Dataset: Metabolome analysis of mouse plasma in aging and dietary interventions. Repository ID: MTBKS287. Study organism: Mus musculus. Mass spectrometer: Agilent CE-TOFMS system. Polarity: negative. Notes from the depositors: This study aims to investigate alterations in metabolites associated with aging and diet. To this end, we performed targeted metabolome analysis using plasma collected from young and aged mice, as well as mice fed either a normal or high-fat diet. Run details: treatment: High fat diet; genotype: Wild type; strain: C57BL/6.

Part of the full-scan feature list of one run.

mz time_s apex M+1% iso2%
60.319 289 4.9e3 - -
58.589 289 3.2e3 - -
123.993 289 2.0e3 - -
121.605 289 1.6e3 - -
682.023 290 1.8e3 - -
118.261 291 1.9e3 - -
118.895 291 1.7e3 - -
118.318 292 2.2e3 - -
60.166 293 6.8e3 - -
59.886 294 8.4e3 - -
60.116 295 8.9e3 - -
121.681 296 1.5e3 - -
61.874 297 1.4e3 - -
60.491 297 4.0e3 - -
118.173 297 2.2e3 - -
58.481 299 2.0e3 - -
92.224 299 4.1e3 - -
120.945 299 2.6e3 - -
92.441 299 2.3e3 - -
92.542 299 1.8e3 - -
60.184 301 6.6e3 - -
118.198 301 2.1e3 - -
155.004 301 1.4e3 - -
94.015 301 4.4e3 - -
58.972 302 4.4e3 - -
62.029 302 2.4e3 - -
92.425 303 2.3e3 - -
118.135 303 1.9e3 - -
61.564 303 1.6e3 - -
121.291 304 2.2e3 - -
118.767 304 1.7e3 - -
121.907 304 1.4e3 - -
58.918 305 4.1e3 - -
194.988 305 1.9e3 - -
92.190 305 4.8e3 - -
106.021 305 1.8e3 - -
118.742 305 1.7e3 - -
60.745 306 3.0e3 - -
61.090 307 3.2e3 - -
119.713 307 1.1e4 - -
120.606 307 3.6e3 - -
92.162 310 5.8e3 - -
121.534 310 1.7e3 - -
92.626 310 1.6e3 - -
194.983 313 1.8e3 - -
61.627 313 1.7e3 - -
121.573 313 1.6e3 - -
118.368 313 2.0e3 - -
119.962 314 6.5e3 - -
120.421 314 4.5e3 - -
60.863 315 2.6e3 - -
60.495 315 4.0e3 - -
92.257 315 3.6e3 - -
60.763 315 2.8e3 - -
118.261 315 2.1e3 - -
60.736 316 3.0e3 - -
59.923 317 7.6e3 - -
60.450 317 4.2e3 - -
61.117 317 2.7e3 - -
61.303 317 2.3e3 - -
59.949 318 7.4e3 - -
120.478 318 4.2e3 - -
120.984 318 2.4e3 - -
294.982 318 1.6e3 - -
121.759 318 1.5e3 - -
118.464 319 1.9e3 - -
121.368 319 1.8e3 - -
120.173 319 7.5e3 - -
119.924 319 6.9e3 - -
106.025 319 2.1e3 - -
61.655 319 1.6e3 - -
58.941 320 4.4e3 - -
58.634 320 3.8e3 - -
61.563 320 1.7e3 - -
86.003 320 1.5e3 - -
121.291 321 2.2e3 - -
61.774 321 1.5e3 - -
75.980 321 2.4e3 - -
96.969 322 1.8e3 - -
118.958 322 1.7e3 - -
58.820 323 4.1e3 - -
60.835 323 2.8e3 - -
123.993 323 1.9e3 - -
119.988 323 6.4e3 - -
58.838 323 4.1e3 - -
92.336 323 3.1e3 - -
121.483 323 1.7e3 - -
118.984 324 1.7e3 - -
118.907 324 1.6e3 - -
65.998 324 1.6e3 - -
60.148 325 7.0e3 - -
58.909 325 4.0e3 - -
121.181 325 2.4e3 - -
123.989 325 2.1e3 - -
122.036 326 2.6e3 - -
118.153 326 2.1e3 - -
96.973 326 1.7e3 - -
61.650 326 1.5e3 - -
94.015 327 4.3e3 - -
62.027 327 2.4e3 - -
61.299 327 2.2e3 - -
60.845 328 2.6e3 - -
121.560 328 1.7e3 - -
61.573 329 1.8e3 - -
118.907 329 1.6e3 - -
60.464 330 3.9e3 - -
60.184 331 6.6e3 - -
106.021 331 1.9e3 - -
60.112 331 8.9e3 - -
121.778 331 1.5e3 - -
60.908 332 2.5e3 - -
58.941 333 4.3e3 - -
118.236 333 2.2e3 - -
194.988 333 2.0e3 - -
294.981 333 1.5e3 - -
58.731 333 4.2e3 - -
58.914 333 3.9e3 - -
92.191 334 5.4e3 - -
60.536 334 3.8e3 - -
60.681 335 3.1e3 - -
118.457 335 1.9e3 - -
121.881 335 1.6e3 - -
61.299 335 2.1e3 - -
118.882 335 1.6e3 - -
61.637 335 1.6e3 - -
60.591 336 3.7e3 - -
96.969 336 1.5e3 - -
61.117 337 2.7e3 - -
61.263 337 2.2e3 - -
118.425 337 1.9e3 - -
61.682 337 1.6e3 - -
120.173 337 7.3e3 - -
60.310 337 5.2e3 - -
119.720 338 1.1e4 - -
60.283 338 5.4e3 - -
89.024 339 1.4e3 - -
92.133 339 9.9e3 - -
60.383 339 4.7e3 - -
92.425 340 2.4e3 - -
682.023 340 1.7e3 - -
75.983 341 2.1e3 - -
61.618 341 1.5e3 - -
118.261 342 2.1e3 - -
60.437 343 4.3e3 - -
118.527 343 1.8e3 - -
121.612 343 1.5e3 - -
60.229 344 5.9e3 - -
61.162 344 2.4e3 - -
62.031 344 2.3e3 - -
92.190 345 4.4e3 - -
59.796 346 1.0e4 - -
119.834 346 8.8e3 - -
119.988 346 6.3e3 - -
61.191 346 2.6e3 - -
118.780 347 1.7e3 - -
61.340 347 2.1e3 - -
119.771 349 9.5e3 - -
58.937 349 4.7e3 - -
58.775 349 4.2e3 - -
120.639 349 3.2e3 - -
92.341 349 3.0e3 - -
121.573 349 1.6e3 - -
118.787 350 1.7e3 - -
106.021 351 1.9e3 - -
120.173 351 7.2e3 - -
118.242 351 2.1e3 - -
58.910 352 4.0e3 - -
60.582 353 3.5e3 - -
120.715 353 3.0e3 - -
120.932 353 2.6e3 - -
59.850 355 9.2e3 - -
58.838 355 4.2e3 - -
123.993 355 1.9e3 - -
118.933 355 1.8e3 - -
120.434 355 4.3e3 - -
58.803 355 4.1e3 - -
121.278 355 2.2e3 - -
60.790 357 2.8e3 - -
61.554 357 1.7e3 - -
60.265 358 5.5e3 - -
92.269 358 3.4e3 - -
62.028 358 2.4e3 - -
123.989 358 2.0e3 - -
118.236 358 2.0e3 - -
58.807 359 4.0e3 - -
60.437 360 4.3e3 - -
61.090 360 3.0e3 - -
120.791 360 2.9e3 - -
60.890 361 2.7e3 - -
120.549 361 3.7e3 - -
92.313 362 3.1e3 - -
120.766 362 3.0e3 - -
120.389 363 4.6e3 - -
106.025 363 1.9e3 - -
121.855 363 1.4e3 - -
60.229 363 5.6e3 - -
58.896 363 4.0e3 - -
58.918 363 3.9e3 - -
61.627 363 1.7e3 - -
118.559 365 1.9e3 - -
61.381 365 1.9e3 - -
61.399 365 1.8e3 - -
59.801 366 1.0e4 - -
60.129 366 8.9e3 - -
194.989 366 1.9e3 - -
77.023 366 1.6e3 - -
58.731 367 4.1e3 - -
91.035 367 1.7e3 - -
121.785 367 1.4e3 - -
60.283 367 5.4e3 - -
118.325 367 1.9e3 - -
118.838 367 1.6e3 - -
92.162 368 5.7e3 - -
61.135 368 2.6e3 - -
61.295 368 2.1e3 - -
58.678 369 4.1e3 - -
120.779 369 2.9e3 - -
96.973 369 1.6e3 - -
60.487 369 3.9e3 - -
61.317 369 2.1e3 - -
121.227 370 2.2e3 - -
194.984 370 2.0e3 - -
92.133 371 9.7e3 - -
134.043 371 2.9e3 - -
118.015 371 1.8e3 - -
60.184 372 6.7e3 - -
106.025 372 2.0e3 - -
118.211 373 2.0e3 - -
61.591 373 1.6e3 - -
61.856 373 1.4e3 - -
94.018 374 3.9e3 - -
60.749 374 2.9e3 - -
89.024 374 1.4e3 - -
119.911 375 6.9e3 - -
118.451 375 2.0e3 - -
106.021 375 1.8e3 - -
120.843 375 2.6e3 - -
61.135 375 2.5e3 - -
119.949 376 6.6e3 - -
120.932 376 2.5e3 - -
92.510 376 1.8e3 - -
58.616 377 3.6e3 - -
92.442 377 2.2e3 - -
121.316 377 2.1e3 - -
60.464 378 4.2e3 - -
134.047 379 2.5e3 - -
106.025 379 1.9e3 - -
96.969 379 1.4e3 - -
60.256 380 5.7e3 - -
58.687 380 4.2e3 - -
61.213 380 2.2e3 - -
61.418 380 1.9e3 - -
58.776 381 4.2e3 - -
121.419 381 1.8e3 - -
144.996 381 1.8e3 - -
120.173 382 7.6e3 - -
118.603 382 1.7e3 - -
58.745 383 4.5e3 - -
60.523 383 3.9e3 - -
60.645 383 3.3e3 - -
123.993 383 2.1e3 - -
59.806 384 9.9e3 - -
118.375 385 2.0e3 - -
92.162 385 1.0e4 - -
92.314 385 3.1e3 - -
120.402 386 4.5e3 - -
61.226 386 2.3e3 - -
120.798 389 2.9e3 - -
60.854 389 2.6e3 - -
121.515 389 1.9e3 - -
120.689 390 3.1e3 - -
61.545 390 1.9e3 - -
60.260 391 5.9e3 - -
60.695 391 3.0e3 - -
120.984 391 2.4e3 - -
118.837 391 1.6e3 - -
92.514 393 2.0e3 - -
123.993 393 1.7e3 - -
120.242 393 5.7e3 - -
61.089 393 3.0e3 - -
118.413 393 2.0e3 - -
60.166 394 6.8e3 - -
119.988 395 6.6e3 - -
134.043 395 2.7e3 - -
121.316 395 2.1e3 - -
61.719 395 1.5e3 - -
683.010 395 1.4e3 - -
92.133 395 1.0e4 - -
120.275 397 5.7e3 - -
121.143 397 2.6e3 - -
60.895 397 2.5e3 - -
58.642 399 3.8e3 - -
118.616 399 1.8e3 - -
118.021 399 1.7e3 - -
60.274 399 5.6e3 - -
106.021 399 1.9e3 - -
92.638 399 1.4e3 - -
62.028 401 2.5e3 - -
120.173 401 7.6e3 - -
61.582 401 1.7e3 - -
61.090 402 3.1e3 - -
61.454 402 1.8e3 - -
61.756 402 1.6e3 - -
92.336 403 2.9e3 - -
61.381 403 1.9e3 - -
96.973 403 1.5e3 - -
58.967 403 4.3e3 - -
123.990 404 1.8e3 - -
150.048 404 1.8e3 - -
61.856 404 1.5e3 - -
119.962 405 6.7e3 - -
61.163 405 2.4e3 - -
118.236 406 2.1e3 - -
58.878 407 4.1e3 - -
121.201 407 2.3e3 - -
121.611 407 1.7e3 - -
194.983 408 2.0e3 - -
92.195 409 5.0e3 - -
60.627 409 3.5e3 - -
118.767 409 1.6e3 - -
58.651 409 4.0e3 - -
121.150 409 2.6e3 - -
118.312 410 1.9e3 - -
92.358 411 2.8e3 - -
92.548 411 1.8e3 - -
118.698 412 1.8e3 - -
118.565 412 1.7e3 - -
61.765 412 1.4e3 - -
60.356 413 4.7e3 - -
60.622 413 3.5e3 - -
60.745 413 3.1e3 - -
62.024 414 2.6e3 - -
123.993 414 1.9e3 - -
120.460 415 4.0e3 - -
194.984 416 1.9e3 - -
118.749 416 1.7e3 - -
121.638 416 1.5e3 - -
61.806 416 1.4e3 - -
92.391 416 2.6e3 - -
118.666 416 1.8e3 - -
61.884 417 1.4e3 - -
60.564 418 3.6e3 - -
121.535 418 1.8e3 - -
61.600 418 1.6e3 - -
60.401 418 4.6e3 - -
58.972 418 4.5e3 - -
61.090 418 3.0e3 - -
120.843 418 2.9e3 - -
60.908 418 2.7e3 - -
118.400 418 2.0e3 - -
120.651 419 3.4e3 - -
118.527 419 2.1e3 - -
118.984 419 1.7e3 - -
120.383 420 4.6e3 - -
120.805 420 2.7e3 - -
61.482 420 1.7e3 - -
60.441 421 4.5e3 - -
120.536 421 3.7e3 - -
60.618 422 3.6e3 - -
61.345 422 2.0e3 - -
118.971 422 1.6e3 - -
60.518 422 4.0e3 - -
92.425 422 2.4e3 - -
118.647 422 1.9e3 - -
106.025 422 1.8e3 - -
119.942 423 7.1e3 - -
58.967 423 4.4e3 - -
119.988 424 6.2e3 - -
92.313 424 3.2e3 - -
118.755 424 1.7e3 - -
155.004 425 1.5e3 - -
58.634 426 4.1e3 - -
134.047 426 2.6e3 - -
59.823 426 9.6e3 - -
120.817 426 2.7e3 - -
60.310 427 5.3e3 - -
124.036 427 2.9e3 - -
62.024 427 2.5e3 - -
58.865 428 4.2e3 - -
59.796 429 1.0e4 - -
92.542 429 1.9e3 - -
118.160 429 1.8e3 - -
144.996 429 1.8e3 - -
92.162 430 5.6e3 - -
94.015 430 4.6e3 - -
118.464 430 1.9e3 - -
106.025 430 1.8e3 - -
60.654 431 3.4e3 - -
94.018 432 3.9e3 - -
120.536 432 3.7e3 - -
92.133 432 1.0e4 - -
92.190 432 4.7e3 - -
121.137 433 2.7e3 - -
122.037 433 2.6e3 - -
86.003 433 1.5e3 - -
60.112 434 8.8e3 - -
120.753 434 2.8e3 - -
121.227 434 2.3e3 - -
123.989 435 1.8e3 - -
61.144 436 2.6e3 - -
